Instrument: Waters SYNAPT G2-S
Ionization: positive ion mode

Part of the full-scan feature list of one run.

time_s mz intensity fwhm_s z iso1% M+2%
386 353.158 9.6e3 29 - - -
386 349.199 8.7e3 17 - - -
386 453.173 8.2e3 21 1 26 -
386 478.206 7.6e3 29 - - -
386 305.187 5.7e3 17 - - -
386 481.205 4.9e3 33 - - -
386 381.190 4.7e3 33 - - -
386 265.142 4.6e3 17 - - -
386 237.148 4.6e3 38 - - -
386 362.234 4.4e3 22 - - -
386 375.178 4.4e3 29 - - -
386 409.184 4.3e3 16 - - -
390 153.128 3.8e4 17 - - -
390 135.118 2.3e4 17 - - -
390 412.285 1.7e4 17 1 27 -
390 439.194 1.3e4 38 - - -
390 430.295 1.2e4 26 1 27 -
390 490.207 1.1e4 17 - - -
390 437.178 8.5e3 41 1 23 -
390 355.137 7.2e3 29 - - -
390 337.162 5.8e3 17 - - -
390 295.152 5.1e3 38 - - -
390 337.253 5.0e3 17 - - -
390 323.183 4.9e3 58 - - -
390 107.086 4.6e3 17 - - -
390 261.147 4.4e3 41 - - -
390 353.194 3.7e3 38 - - -
395 296.126 6.2e4 24 1 16 -
395 376.083 6.1e4 17 - - -
395 448.306 2.8e4 34 - - -
395 465.173 1.0e4 17 - - -
395 483.220 5.9e3 36 - - -
395 511.251 4.8e3 58 - - -
395 553.263 4.0e3 26 - - -
395 289.142 3.4e3 13 - - -
398 314.233 1.0e6 17 1 16 -
398 411.163 1.4e4 17 - - -
398 326.233 1.0e4 17 - - -
398 277.142 7.0e3 33 - - -
398 339.179 5.3e3 21 - - -
398 407.204 5.3e3 21 - - -
398 429.209 4.7e3 17 - - -
398 529.262 4.7e3 41 - - -
398 263.163 4.1e3 50 - - -
403 338.233 6.2e4 12 - - -
403 451.193 1.8e4 21 1 22 -
403 459.221 1.5e4 21 1 26 -
403 149.097 9.8e3 16 - - -
403 453.208 8.2e3 21 - - -
403 443.189 5.7e3 21 - - -
403 217.159 4.3e3 29 - - -
407 358.259 5.1e4 12 - - -
407 591.313 2.2e4 21 - - -
407 391.136 2.2e4 21 1 19 -
407 561.340 1.9e4 17 - - -
407 219.175 1.8e4 21 - - -
407 355.263 1.1e4 17 - - -
407 589.298 9.6e3 17 - - -
407 355.173 7.8e3 26 - - -
407 257.156 6.2e3 21 - - -
407 465.209 6.1e3 21 - - -
407 386.289 5.7e3 29 - - -
407 373.273 5.3e3 17 - - -
407 215.105 5.2e3 21 - - -
407 147.118 4.5e3 55 - - -
407 393.225 3.8e3 50 - - -
407 161.133 3.7e3 87 - - -
407 419.240 3.4e3 21 - - -
410 441.209 5.6e4 21 1 22 -
410 485.235 4.4e4 16 - - -
410 300.159 1.7e4 21 - - -
410 518.295 1.1e4 16 1 32 -
410 299.199 8.1e3 17 - - -
410 265.179 5.8e3 24 - - -
410 354.135 5.3e3 21 - - -
410 309.204 4.9e3 16 - - -
410 251.200 4.0e3 12 - - -
410 501.203 3.9e3 16 - - -
410 409.219 3.9e3 38 - - -
410 391.209 3.8e3 41 - - -
410 189.164 3.5e3 41 - - -
415 209.118 1.6e5 13 - - -
415 328.248 9.7e4 17 1 19 -
415 316.248 7.8e4 16 - - -
415 369.152 5.0e4 12 - - -
415 340.248 1.8e4 17 1 34 -
415 251.128 1.8e4 13 - - -
415 415.193 1.7e4 33 - - -
415 261.110 1.6e4 17 - - -
415 193.122 3.9e3 34 - - -
419 489.245 9.7e4 33 - - -
419 437.214 8.4e4 17 1 21 -
419 255.211 4.9e4 17 - - -
419 479.224 1.2e4 17 - - -
419 203.180 8.5e3 17 - - -
419 455.225 8.2e3 24 - - -
419 384.274 6.6e3 17 - - -
419 393.152 5.3e3 17 - - -
419 215.180 3.7e3 21 - - -
419 199.148 3.5e3 21 - - -
424 342.264 2.1e4 13 - - -
424 325.162 8.2e3 24 - - -
427 555.309 3.5e5 17 1 28 -
427 414.300 1.6e5 17 1 25 -
427 472.303 9.1e4 29 - - -
427 380.116 1.3e4 17 - - -
427 322.141 8.9e3 25 - - -
427 339.268 7.5e3 20 - - -
427 631.344 5.9e3 25 - - -
427 366.264 4.7e3 15 - - -
427 360.216 3.6e3 29 - - -
432 355.263 2.3e4 20 - - -
432 373.274 7.8e3 20 - - -
432 339.178 4.4e3 15 - - -
436 591.313 1.2e4 17 - - -
436 513.267 8.0e3 17 1 32 13
439 288.290 4.7e4 15 - - -
439 495.255 4.8e3 15 - - -
439 203.180 3.4e3 15 - - -
444 419.204 8.4e3 17 1 23 -
447 405.226 7.0e3 17 1 21 -
452 416.316 1.7e4 25 1 30 -
452 449.251 8.3e3 21 1 27 -
452 463.231 6.9e3 23 - - -
452 558.248 4.7e3 32 1 29 -
452 493.276 4.3e3 17 1 31 -
456 251.128 7.5e3 28 - - -
456 350.255 3.4e3 20 1 34 -
464 421.220 7.2e3 15 - - -
467 316.321 8.3e3 16 - - -
472 423.199 5.1e3 20 - - -
476 285.204 5.2e3 16 - - -
480 337.105 6.2e4 13 - - -
484 307.188 5.1e3 16 - - -
489 359.241 9.5e3 23 1 19 -
492 241.178 4.4e3 16 - - -
504 289.154 1.5e4 23 - - -
512 365.136 4.6e4 12 1 21 -
517 335.219 5.9e3 15 1 21 -
517 269.209 5.3e3 20 - - -
520 335.126 1.2e5 12 - - -
520 361.235 2.3e4 20 - - -
520 351.100 1.8e4 12 - - -
520 317.209 4.7e3 25 - - -
524 301.141 5.5e4 15 - - -
524 507.295 7.0e3 24 - - -
537 727.458 8.7e3 25 - - -
537 683.433 5.7e3 17 - - -
540 313.214 1.1e4 17 - - -
540 331.225 5.3e3 12 1 22 -
540 595.380 4.7e3 20 - - -
540 375.251 4.6e3 12 - - -
548 309.205 3.4e3 16 - - -
557 297.241 2.8e4 12 1 17 -
557 341.267 1.9e4 16 1 21 -
557 429.319 1.8e4 20 - - -
557 385.293 1.4e4 16 - - -
557 473.346 1.3e4 20 - - -
568 311.256 5.0e4 16 1 17 2
568 355.282 1.5e4 20 1 20 -
568 170.097 5.8e3 261 1 20 6
573 337.235 2.9e4 12 - - -
573 144.103 6.0e3 84 - - -
573 425.288 4.7e3 15 - - -
573 229.142 4.3e3 262 - - -
580 173.079 1.0e4 262 - - -
580 217.105 6.2e3 257 - - -
588 325.271 1.6e4 16 - - -
588 226.952 4.6e3 61 - - -
588 215.126 3.4e3 262 - - -
593 413.324 8.2e3 16 - - -
593 369.298 8.0e3 16 1 28 -
593 457.350 5.2e3 21 - - -
601 301.212 8.2e3 20 - - -
604 550.629 3.5e3 16 - - -
635 413.266 3.5e4 15 1 26 -
635 393.298 5.4e3 16 1 20 -
652 338.342 4.0e3 16 - - -
668 441.297 5.9e3 23 1 27 4
735 610.184 5.2e3 16 1 61 45
770 685.435 5.6e3 16 1 47 -
770 467.205 4.4e3 20 - - -
795 783.719 1.2e4 122 1 53 17
795 841.724 6.7e3 166 - - -
795 216.923 4.4e3 15 - - -
795 815.709 4.1e3 162 - - -
798 226.952 2.6e4 12 - - -
798 158.965 1.0e4 12 - - -
802 124.088 1.5e4 258 - - -
802 230.141 7.1e3 17 - - -
802 118.087 6.9e3 20 - - -
802 140.069 3.8e3 20 - - -
806 101.950 5.2e3 13 - - -
806 125.987 5.1e3 21 - - -
806 133.930 3.9e3 13 - - -
818 113.964 1.7e4 39 1 5 17
830 137.988 8.9e3 47 1 9 -
834 191.941 4.6e3 63 - - -
